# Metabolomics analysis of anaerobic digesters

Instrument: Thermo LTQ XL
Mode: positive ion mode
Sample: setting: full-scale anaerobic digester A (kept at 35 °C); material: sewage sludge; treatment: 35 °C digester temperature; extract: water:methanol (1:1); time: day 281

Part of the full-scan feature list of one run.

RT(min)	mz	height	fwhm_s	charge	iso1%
17.33	105.042	1.4e4	12	-	-
17.33	330.337	9.9e3	18	-	-
17.33	131.162	8.2e3	7	-	-
17.34	158.987	1.8e4	8	-	-
17.36	288.117	9.4e3	8	-	-
17.37	164.107	5.4e4	17	-	-
17.37	165.050	1.2e4	21	-	-
17.37	256.948	9.7e3	9	-	-
17.37	298.994	8.1e3	13	-	-
17.39	164.140	1.1e4	29	-	-
17.39	194.644	8.1e3	11	-	-
17.39	503.376	8.1e3	18	-	-
17.40	378.321	7.4e3	9	-	-
17.42	56.049	8.7e3	9	-	-
17.43	118.086	2.2e4	16	-	-
17.43	268.098	2.1e4	6	-	-
17.43	306.264	9.2e3	11	-	-
17.45	524.305	1.3e4	30	-	-
17.45	256.939	1.1e4	56	-	-
17.45	256.951	1.1e4	23	-	-
17.45	232.929	9.8e3	12	-	-
17.45	223.005	8.7e3	18	-	-
17.46	64.015	3.8e5	7	-	-
17.46	164.115	2.5e4	21	-	-
17.46	200.019	1.9e4	11	-	-
17.46	159.999	7.6e3	6	-	-
17.48	98.975	1.8e4	11	-	-
17.48	326.065	1.3e4	9	-	-
17.48	241.528	1.1e4	19	-	-
17.51	503.377	1.1e4	15	-	-
17.51	200.031	9.3e3	9	-	-
17.51	139.989	8.6e3	30	-	-
17.51	277.104	8.5e3	21	-	-
17.51	177.007	8.2e3	15	-	-
17.52	143.994	8.1e3	5	-	-
17.54	164.117	2.1e4	6	-	-
17.54	167.964	1.2e4	37	-	-
17.54	164.080	1.1e4	34	-	-
17.54	218.974	8.9e3	11	-	-
17.54	199.001	7.4e3	9	-	-
17.55	146.980	2.2e4	28	-	-
17.55	114.091	1.8e4	18	-	-
17.55	199.180	9.5e3	19	-	-
17.55	251.185	9.3e3	8	-	-
17.57	136.940	1.6e5	103	-	-
17.57	287.117	8.7e4	46	1	12
17.57	124.094	2.5e4	71	-	-
17.57	414.954	1.7e4	38	-	-
17.58	118.086	2.4e4	12	-	-
17.58	182.031	2.2e4	48	-	-
17.58	358.012	1.4e4	29	-	-
17.58	197.955	8.6e3	8	-	-
17.58	204.140	8.3e3	4	-	-
17.58	257.967	7.5e3	8	-	-
17.60	178.125	2.0e4	22	-	-
17.60	146.094	1.9e4	6	-	-
17.60	306.263	1.2e4	6	-	-
17.60	547.403	7.8e3	9	-	-
17.60	411.321	7.6e3	7	-	-
17.61	155.154	1.3e4	38	-	-
17.63	165.109	1.9e5	4	-	-
17.64	98.975	2.1e4	12	-	-
17.64	255.989	1.1e4	38	-	-
17.66	81.988	4.3e4	15	-	-
17.66	83.060	9.0e3	27	-	-
17.66	378.321	8.2e3	4	-	-
17.67	219.037	1.5e4	61	-	-
17.67	183.047	1.3e4	39	-	-
17.67	150.094	1.1e4	36	-	-
17.67	204.141	1.0e4	31	-	-
17.67	358.368	1.0e4	32	-	-
17.67	163.132	8.5e3	13	-	-
17.69	199.039	1.5e5	77	1	7
17.69	90.526	9.2e3	6	-	-
17.70	286.121	1.1e4	13	-	-
17.70	102.034	7.9e3	7	-	-
17.72	158.012	1.2e5	54	-	-
17.72	112.895	2.7e4	35	-	-
17.72	124.087	1.1e4	13	-	-
17.72	243.287	1.0e4	96	-	-
17.72	172.152	1.0e4	5	-	-
17.72	105.042	9.8e3	7	-	-
17.73	165.109	2.0e5	12	-	-
17.73	256.953	1.1e4	7	-	-
17.75	200.031	8.9e3	8	-	-
17.75	200.014	8.4e3	9	-	-
17.76	139.989	7.7e3	12	-	-
17.78	158.996	2.4e5	20	-	-
17.78	98.975	2.4e4	7	-	-
17.78	139.992	9.5e3	6	-	-
17.78	302.305	8.9e3	16	-	-
17.78	241.529	8.8e3	9	-	-
17.79	168.123	1.1e4	4	-	-
17.82	60.045	1.5e4	4	-	-
17.83	114.091	1.6e4	19	-	-
17.85	414.955	1.3e4	6	-	-
17.85	81.044	9.2e3	5	-	-
17.86	117.113	1.7e4	73	-	-
17.86	286.107	1.1e4	4	-	-
17.86	131.162	8.8e3	6	-	-
17.88	507.328	2.4e4	15	-	-
17.88	153.090	1.2e4	52	-	-
17.88	503.377	9.0e3	10	-	-
17.89	64.015	4.0e5	8	-	-
17.89	165.109	1.7e5	4	1	8
17.89	98.975	3.0e4	9	-	-
17.89	60.057	1.3e4	19	-	-
17.89	298.994	1.2e4	20	-	-
17.89	328.321	7.5e3	6	-	-
17.91	77.071	2.3e4	22	-	-
17.91	378.321	8.9e3	7	-	-
17.92	325.073	2.3e4	17	-	-
17.92	98.975	2.1e4	4	-	-
17.92	146.093	1.8e4	12	-	-
17.92	82.970	1.0e4	79	-	-
17.92	268.099	1.0e4	7	-	-
17.92	358.012	8.1e3	5	-	-
17.94	104.992	2.0e4	6	-	-
17.97	164.106	3.9e4	6	-	-
17.97	183.061	8.6e3	17	-	-
17.98	64.015	3.9e5	7	-	-
17.98	200.018	1.7e4	41	-	-
17.98	330.337	1.2e4	21	-	-
17.98	286.106	9.5e3	4	-	-
18.00	165.109	1.6e5	4	-	-
18.00	256.952	1.0e4	12	-	-
18.00	164.119	8.9e3	10	-	-
18.00	199.180	8.9e3	12	-	-
18.03	219.037	1.2e4	31	-	-
18.04	83.060	1.0e4	44	-	-
18.04	267.172	9.1e3	13	-	-
18.04	411.321	7.8e3	9	-	-
18.06	104.107	1.3e4	24	-	-
18.06	158.987	1.2e4	17	-	-
18.06	139.990	9.4e3	16	-	-
18.06	547.403	8.5e3	8	-	-
18.07	165.109	1.7e5	8	-	-
18.07	98.975	2.2e4	5	-	-
18.07	202.019	9.0e3	12	-	-
18.09	64.015	3.7e5	6	-	-
18.09	288.117	1.5e4	15	-	-
18.09	117.113	1.5e4	7	-	-
18.09	105.042	1.2e4	55	-	-
18.09	164.080	1.2e4	34	-	-
18.09	124.087	1.1e4	7	-	-
18.09	183.047	1.1e4	8	-	-
18.09	277.478	9.8e3	17	-	-
18.09	289.113	9.4e3	7	-	-
18.09	139.990	9.0e3	28	-	-
18.09	391.224	8.7e3	9	-	-
18.10	112.895	2.3e4	21	-	-
18.12	101.071	5.8e4	103	-	-
18.12	81.988	4.0e4	22	-	-
18.12	105.042	1.2e4	28	-	-
18.12	261.131	9.0e3	28	-	-
18.15	158.996	2.0e5	43	-	-
18.15	98.975	2.1e4	10	-	-
18.16	64.015	3.3e5	4	-	-
18.16	286.106	1.4e4	14	-	-
18.16	232.929	9.6e3	9	-	-
18.18	158.984	1.6e4	29	-	-
18.18	277.104	1.1e4	14	-	-
18.19	165.109	2.0e5	11	-	-
18.19	74.096	1.2e5	58	-	-
18.21	503.377	7.6e3	8	-	-
18.22	146.094	1.9e4	7	-	-
18.22	200.018	1.7e4	18	-	-
18.22	330.336	1.2e4	38	-	-
18.22	164.140	1.1e4	27	-	-
18.22	194.645	8.9e3	79	-	-
18.24	634.452	1.0e4	8	-	-
18.24	242.087	8.0e3	9	-	-
18.24	207.159	7.8e3	6	-	-
18.24	193.143	7.8e3	24	-	-
18.24	267.172	7.5e3	6	-	-
18.25	325.073	1.7e4	15	-	-
18.25	256.951	8.1e3	11	-	-
18.25	377.007	7.6e3	6	-	-
18.27	140.002	3.7e5	6	-	-
18.27	286.121	1.4e4	21	-	-
18.27	117.113	1.2e4	7	-	-
18.28	155.154	1.4e4	11	-	-
18.28	391.284	1.1e4	26	-	-
18.31	255.989	9.2e3	17	-	-
18.33	181.028	4.0e5	10	-	-
18.33	64.015	3.7e5	8	-	-
18.33	279.159	2.3e4	25	-	-
18.34	459.350	8.6e3	12	-	-
18.34	411.321	8.5e3	7	-	-
18.36	81.521	1.0e4	7	-	-
18.36	185.021	7.6e3	8	-	-
18.37	164.106	5.4e4	8	-	-
18.37	151.096	1.3e4	18	-	-
18.39	178.125	1.9e4	14	-	-
18.39	153.090	1.5e4	15	-	-
18.39	80.993	1.4e4	54	-	-
18.40	81.988	3.6e4	14	-	-
18.40	200.027	2.0e4	28	-	-
18.40	200.019	1.6e4	9	-	-
18.40	286.106	1.2e4	19	-	-
18.45	77.071	2.2e4	51	-	-
18.45	150.094	1.1e4	30	-	-
18.45	267.172	8.8e3	8	-	-
18.46	164.105	2.6e4	5	-	-
18.46	96.921	1.2e4	15	-	-
18.46	243.287	9.4e3	9	-	-
18.47	286.119	3.1e4	5	-	-
18.47	158.986	1.8e4	12	-	-
18.47	326.067	1.4e4	15	-	-
18.49	112.896	2.3e4	6	-	-
18.49	325.073	1.5e4	20	-	-
18.50	223.005	7.9e3	12	-	-
18.50	139.987	7.7e3	8	-	-
18.52	81.988	2.5e4	6	-	-
18.52	268.103	1.3e4	30	-	-
18.52	655.381	8.1e3	11	-	-
18.52	480.280	7.8e3	15	-	-
18.53	406.203	8.6e3	8	-	-
18.55	120.966	3.0e4	11	-	-
18.55	118.086	2.7e4	10	-	-
18.55	306.264	1.2e4	45	-	-
18.55	109.076	9.8e3	8	-	-
18.55	168.122	9.2e3	27	-	-
18.56	139.990	9.1e3	13	-	-
18.56	69.044	9.0e3	19	-	-
18.56	167.964	8.0e3	28	-	-
18.56	256.939	7.4e3	12	-	-
18.58	124.086	7.7e3	37	-	-
18.59	98.975	2.6e4	26	-	-
18.59	256.952	1.1e4	17	-	-
18.59	524.305	1.1e4	13	-	-
18.59	241.528	1.1e4	25	-	-
18.59	199.180	9.6e3	19	-	-
18.59	60.045	8.9e3	8	-	-
18.59	358.368	8.8e3	21	-	-
18.61	96.921	1.6e4	7	-	-
18.62	117.113	1.2e4	8	-	-
18.62	114.893	1.0e4	19	-	-
18.64	101.071	7.0e4	21	-	-
18.64	568.331	1.3e4	13	-	-
18.65	326.067	1.3e4	19	-	-
18.65	158.984	1.2e4	25	-	-
18.65	261.130	1.0e4	16	-	-
18.65	206.992	1.0e4	27	-	-
18.67	268.097	2.1e4	17	-	-
18.67	183.047	1.5e4	13	-	-
18.67	286.106	1.3e4	15	-	-
18.67	61.047	9.8e3	24	-	-
18.67	87.091	9.1e3	14	-	-
18.68	391.284	1.3e4	8	-	-
18.70	164.106	7.5e4	13	-	-
18.70	286.120	1.8e4	13	-	-
18.71	74.096	1.0e5	7	-	-
18.71	81.988	3.7e4	13	-	-
18.71	200.018	1.9e4	12	-	-
18.71	286.108	1.7e4	12	-	-
18.71	79.988	1.6e4	16	-	-
18.71	200.028	1.5e4	12	-	-
18.73	158.996	1.4e5	27	-	-
18.73	155.154	1.4e4	23	-	-
18.73	79.991	1.2e4	8	-	-
18.73	480.280	8.4e3	12	-	-
18.76	64.015	3.5e5	9	-	-
18.76	151.096	1.0e4	6	-	-
18.77	164.079	1.0e4	11	-	-
18.77	217.104	8.6e3	8	-	-
18.77	547.403	7.9e3	24	-	-
18.79	243.287	1.0e4	16	-	-
18.80	184.045	1.2e4	18	-	-
18.80	255.989	8.9e3	4	-	-
18.80	251.185	7.9e3	8	-	-
18.82	98.975	1.7e4	12	-	-
18.83	140.002	3.7e5	5	-	-
18.83	406.202	8.6e3	11	-	-
18.85	200.019	1.6e4	16	-	-
18.85	166.112	1.3e4	15	-	-
18.85	195.122	9.1e3	18	-	-
18.85	200.042	8.3e3	14	-	-
18.85	107.055	8.2e3	9	-	-
18.85	321.130	7.8e3	4	-	-
18.89	165.109	1.9e5	33	-	-
18.89	117.113	1.7e4	21	-	-
18.89	82.970	1.2e4	54	-	-
18.89	220.021	9.8e3	13	-	-
18.91	64.015	3.8e5	21	-	-
18.91	140.002	3.7e5	4	-	-
18.91	287.117	9.6e4	80	-	-
18.91	158.012	9.2e4	43	-	-
18.91	109.076	9.6e3	16	-	-
18.91	151.096	8.2e3	7	-	-
18.91	202.027	8.0e3	19	-	-
18.92	325.073	1.8e4	39	-	-
18.92	146.094	1.7e4	4	-	-
18.92	158.986	1.6e4	11	-	-
18.92	524.305	1.5e4	10	-	-
18.92	66.149	1.1e4	45	-	-
18.94	112.895	2.6e4	54	-	-
18.94	207.159	9.3e3	30	-	-
18.95	140.002	3.6e5	13	-	-
18.95	200.027	1.2e4	13	-	-
18.95	167.110	9.4e3	22	-	-
18.97	164.107	1.0e5	4	-	-
19.01	83.060	9.7e3	47	-	-
19.01	69.044	9.5e3	12	-	-
19.01	164.098	9.3e3	13	-	-
19.03	81.988	3.6e4	53	-	-
19.03	118.086	1.4e4	7	-	-
19.03	194.646	9.4e3	37	-	-
19.03	288.117	8.5e3	8	-	-
19.03	551.355	8.0e3	9	-	-
19.06	168.122	7.6e3	28	-	-
19.07	165.109	2.0e5	8	-	-
19.12	146.099	1.2e4	36	-	-
19.15	74.096	1.2e5	156	-	-
19.15	146.094	1.7e4	13	-	-
19.15	98.975	1.6e4	13	-	-
19.15	326.068	1.3e4	13	-	-
19.16	524.306	1.0e4	18	-	-
19.16	568.332	9.5e3	18	-	-
19.16	165.050	8.3e3	12	-	-
19.18	158.996	9.3e4	32	-	-
19.18	302.305	1.2e4	65	-	-
19.18	398.002	1.0e4	40	-	-
19.18	459.351	9.5e3	10	-	-
19.21	130.159	6.2e4	184	-	-
19.21	104.107	1.6e4	7	-	-
19.21	165.965	1.1e4	20	-	-
19.22	164.099	1.1e4	22	-	-
19.24	109.076	8.3e3	25	-	-
19.25	200.042	8.7e3	19	-	-
19.25	277.105	7.8e3	21	-	-
19.27	140.002	3.1e5	10	-	-
19.27	164.107	5.0e4	6	-	-
19.27	117.113	1.8e4	11	-	-
19.27	114.091	1.6e4	5	-	-
19.28	118.086	2.7e4	8	-	-
19.28	268.097	1.9e4	19	-	-
19.28	105.042	1.0e4	10	-	-
19.31	242.087	1.3e4	57	-	-
19.33	165.109	2.1e5	14	-	-
19.33	419.276	1.8e4	16	-	-
19.33	286.108	1.3e4	11	-	-
19.33	98.975	1.1e4	16	-	-
19.33	378.321	7.9e3	16	-	-
19.33	139.990	7.8e3	24	-	-
19.34	286.120	1.9e4	17	-	-
19.34	200.027	1.6e4	14	-	-
19.37	326.066	1.6e4	17	-	-
19.37	104.992	1.1e4	5	-	-
19.37	206.992	9.5e3	13	-	-
19.39	64.015	3.0e5	5	-	-
19.39	164.102	2.2e4	5	-	-
19.39	81.044	1.1e4	9	-	-
19.39	167.964	7.5e3	12	-	-
19.40	288.117	1.1e4	36	-	-
19.40	69.044	9.7e3	8	-	-
19.42	140.002	3.2e5	8	1	3
19.42	200.018	1.8e4	16	-	-
19.42	286.106	1.7e4	5	-	-
19.42	200.028	1.2e4	7	-	-
19.42	220.021	9.5e3	21	-	-
19.43	114.091	1.8e4	25	-	-
19.45	64.015	3.2e5	14	-	-
19.45	164.107	6.8e4	3	-	-
19.46	101.071	6.1e4	100	-	-
19.46	391.284	1.4e4	22	-	-
19.48	124.087	7.7e3	46	-	-
19.51	146.099	7.6e3	9	-	-
19.54	165.113	2.7e5	5	-	-
19.54	146.093	1.5e4	6	-	-
19.54	98.975	1.2e4	14	-	-
19.54	151.096	1.0e4	98	-	-
19.55	140.002	3.2e5	19	-	-
19.55	165.109	2.1e5	23	-	-
19.55	268.103	1.7e4	24	-	-
19.55	325.073	1.6e4	9	-	-
19.55	138.938	1.6e4	23	-	-
19.55	184.045	1.3e4	12	-	-
19.55	222.005	1.3e4	9	-	-
19.55	183.047	1.3e4	46	-	-
19.55	105.042	1.0e4	20	-	-
19.55	406.203	9.9e3	17	-	-
19.58	286.107	1.4e4	8	-	-
19.58	326.066	1.2e4	14	-	-
19.60	158.012	6.9e4	51	-	-
19.60	77.071	1.7e4	13	-	-
19.60	98.975	1.3e4	4	-	-
19.60	124.095	1.3e4	9	-	-
19.60	104.992	9.1e3	18	-	-
19.60	206.991	7.6e3	10	-	-
19.61	287.117	9.8e4	29	-	-
19.61	178.125	2.3e4	80	-	-
19.61	286.106	1.6e4	12	-	-
19.61	200.019	1.4e4	15	-	-
19.61	96.921	1.3e4	19	-	-
19.61	289.113	8.1e3	26	-	-
19.63	164.080	1.0e4	17	-	-
19.64	268.097	2.5e4	12	-	-
19.64	164.096	8.1e3	22	-	-
19.67	200.019	1.3e4	15	-	-
